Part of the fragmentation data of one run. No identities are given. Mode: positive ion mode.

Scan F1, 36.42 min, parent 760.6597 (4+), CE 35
734.162 32
738.636 100
739.977 22
742.898 14
747.174 20
865.819 30
871.895 97
935.798 41
941.957 100
973.807 15
1018.407 28
1983.431 28
1988.505 42
1995.513 46

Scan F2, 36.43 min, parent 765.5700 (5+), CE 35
732.148 15
735.586 32
739.129 32
754.853 10
826.347 21
887.131 22
891.449 29
914.973 16
919.245 100
920.101 10
923.778 68
1875.852 15
1965.282 22
1996.424 13

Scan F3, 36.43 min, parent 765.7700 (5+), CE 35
710.061 7
732.353 10
735.807 36
739.224 25
826.515 15
855.346 8
887.054 39
891.641 17
915.037 10
919.329 100
923.802 64
1991.474 8
1993.969 10
1997.233 8

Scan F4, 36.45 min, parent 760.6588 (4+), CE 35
734.344 29
738.814 63
739.901 36
747.432 44
865.739 23
871.701 54
935.912 28
941.838 100
1018.473 31
1931.445 28
1935.503 38
1982.370 22
1991.741 32
1992.714 57

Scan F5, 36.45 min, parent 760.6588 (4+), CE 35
720.425 25
734.053 52
738.590 100
739.682 25
747.207 43
865.613 42
871.669 64
917.485 21
935.740 49
941.723 56
1018.211 35
1958.576 89
1977.233 40
1996.411 22

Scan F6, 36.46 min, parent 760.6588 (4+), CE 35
720.150 43
733.702 40
738.447 54
739.773 32
855.363 33
871.514 42
941.668 61
1825.712 42
1908.496 55
1925.002 66
1945.995 100
1952.483 29
1976.839 36
1990.968 43

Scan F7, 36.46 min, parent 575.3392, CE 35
282.207 14
363.170 17
367.128 17
385.310 10
395.221 100
413.105 44
464.178 23
471.339 9
482.161 53
500.309 76
556.755 11
557.480 16
561.627 10
563.136 18

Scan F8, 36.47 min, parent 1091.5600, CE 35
716.502 11
775.472 19
897.793 18
922.580 12
955.117 11
978.062 15
983.746 31
1018.387 31
1029.776 23
1042.367 13
1046.371 100
1054.334 58
1063.809 50
1066.488 13

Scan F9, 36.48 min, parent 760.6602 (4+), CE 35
734.034 68
738.566 100
739.879 31
747.393 61
865.678 33
871.658 51
935.739 42
941.673 85
1018.067 27
1845.299 51
1874.388 24
1978.556 25
1987.833 37
1998.932 74

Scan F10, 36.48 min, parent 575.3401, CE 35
282.239 14
300.164 8
363.188 16
367.080 18
368.910 9
385.293 11
395.127 100
413.210 44
464.205 28
472.180 12
482.302 60
500.223 85
557.326 26
562.990 9

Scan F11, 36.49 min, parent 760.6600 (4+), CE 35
720.313 37
734.080 34
738.523 18
739.744 21
917.313 23
1836.334 27
1934.432 53
1957.688 21
1963.565 19
1970.285 23
1972.886 27
1993.992 100
1995.222 40
1997.810 19

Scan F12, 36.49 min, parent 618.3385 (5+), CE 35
582.135 15
585.548 35
607.789 22
660.022 10
664.438 13
691.071 19
692.646 12
722.698 14
727.364 26
731.737 100
1929.495 14
1964.011 11
1982.569 26
1995.186 39

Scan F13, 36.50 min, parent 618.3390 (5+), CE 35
581.900 10
585.547 40
602.994 9
607.730 17
659.938 11
684.949 13
690.989 14
692.493 8
722.810 9
727.166 28
731.695 100
1977.545 21
1978.652 40
1994.265 11

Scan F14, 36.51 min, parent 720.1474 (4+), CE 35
670.273 5
698.066 100
817.733 64
875.755 7
887.778 73
912.159 12
920.197 7
973.665 5
1933.440 11
1937.899 14
1986.343 5
1990.776 6
1998.937 6
1999.576 44

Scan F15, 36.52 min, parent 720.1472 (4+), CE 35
428.367 7
520.334 7
613.786 7
659.234 9
666.060 18
670.388 7
698.155 100
817.833 96
887.827 93
912.298 13
1965.705 8
1967.528 8
1981.579 11
1995.077 9

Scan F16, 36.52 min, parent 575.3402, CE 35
282.164 12
300.222 11
363.166 10
367.112 17
369.146 10
385.366 8
395.213 100
413.154 40
464.210 20
482.206 44
500.180 69
557.246 19
561.326 8
563.367 9

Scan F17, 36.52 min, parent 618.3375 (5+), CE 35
585.576 36
660.039 10
664.574 14
690.764 11
722.540 10
727.122 20
731.767 100
1933.419 18
1938.135 10
1939.038 16
1945.944 12
1982.468 10
1983.206 23
1994.906 13

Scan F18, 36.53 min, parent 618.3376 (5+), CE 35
585.628 35
603.242 10
659.902 11
664.321 9
690.876 11
722.820 11
727.181 23
731.749 100
1966.257 11
1972.549 7
1979.224 14
1984.250 8
1991.810 16
1994.863 35

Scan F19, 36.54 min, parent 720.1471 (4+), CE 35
666.034 13
670.306 5
698.043 100
817.672 64
875.846 5
887.754 67
912.254 11
920.076 5
930.439 7
973.791 5
1018.310 6
1975.569 5
1987.635 5
1989.764 40

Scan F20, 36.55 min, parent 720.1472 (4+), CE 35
520.258 7
637.716 8
649.627 6
666.020 15
698.208 100
782.248 6
817.761 84
875.917 6
887.889 85
912.106 7
912.812 7
930.608 9
973.850 9
1982.593 9

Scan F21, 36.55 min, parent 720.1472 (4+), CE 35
697.977 100
698.930 11
782.098 9
817.536 66
875.714 7
887.657 75
912.071 12
930.372 7
1018.173 6
1914.854 7
1966.167 7
1992.834 7
1995.420 15
1997.057 11

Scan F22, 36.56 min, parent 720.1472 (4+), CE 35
613.713 5
666.184 17
670.320 8
693.652 5
698.221 100
699.258 6
782.286 6
817.874 90
887.391 6
887.993 99
912.250 9
973.798 5
1989.615 7
1994.993 7

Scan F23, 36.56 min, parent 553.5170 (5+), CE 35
435.360 6
437.445 6
465.717 7
520.659 34
526.489 15
583.159 38
611.602 10
620.650 13
646.320 6
650.692 100
739.682 9
1948.718 16
1952.004 13
1976.925 7

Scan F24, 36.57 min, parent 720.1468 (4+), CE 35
520.295 5
649.621 5
658.824 4
665.996 12
698.122 100
782.181 6
817.691 71
875.884 4
887.798 77
912.011 7
912.623 4
930.490 5
973.907 8
1018.354 6

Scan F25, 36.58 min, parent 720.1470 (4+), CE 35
520.238 6
659.195 8
666.066 14
670.260 8
693.689 7
698.167 89
782.165 5
817.801 88
887.881 100
911.982 9
912.716 9
930.587 11
973.676 5
1971.841 17

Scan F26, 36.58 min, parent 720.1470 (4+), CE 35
665.867 13
670.091 7
697.986 100
811.472 5
817.618 61
887.609 65
912.066 11
930.329 6
1018.118 6
1950.272 9
1958.896 5
1975.884 10
1981.415 7
1989.750 7

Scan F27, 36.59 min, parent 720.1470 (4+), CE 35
520.469 6
666.163 12
670.569 9
693.792 6
698.207 100
699.205 5
782.197 7
817.760 62
818.411 14
887.951 85
912.072 9
912.789 6
930.560 9
1999.738 8

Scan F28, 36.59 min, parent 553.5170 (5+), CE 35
435.404 5
517.209 5
520.722 29
526.511 18
583.144 46
611.622 8
620.766 16
646.229 6
650.672 100
658.772 5
739.628 12
777.437 5
1980.259 10
1997.585 7

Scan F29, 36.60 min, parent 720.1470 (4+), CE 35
520.198 5
665.964 6
693.529 7
697.978 100
699.009 6
817.612 69
875.525 5
887.625 74
912.044 12
930.370 11
973.607 6
1952.207 6
1982.110 14
1994.308 22

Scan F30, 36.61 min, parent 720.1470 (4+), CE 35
637.892 7
666.200 13
670.442 7
698.212 95
817.849 93
875.822 7
887.923 100
912.031 6
912.771 8
930.561 11
1921.796 10
1922.872 7
1939.948 10
1983.980 6

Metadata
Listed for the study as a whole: food metagenome, blank sample
Instrument: LTQ-FT (Thermo Fisher Scientific)
Sample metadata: organism: food metagenome; food: Bread
Study: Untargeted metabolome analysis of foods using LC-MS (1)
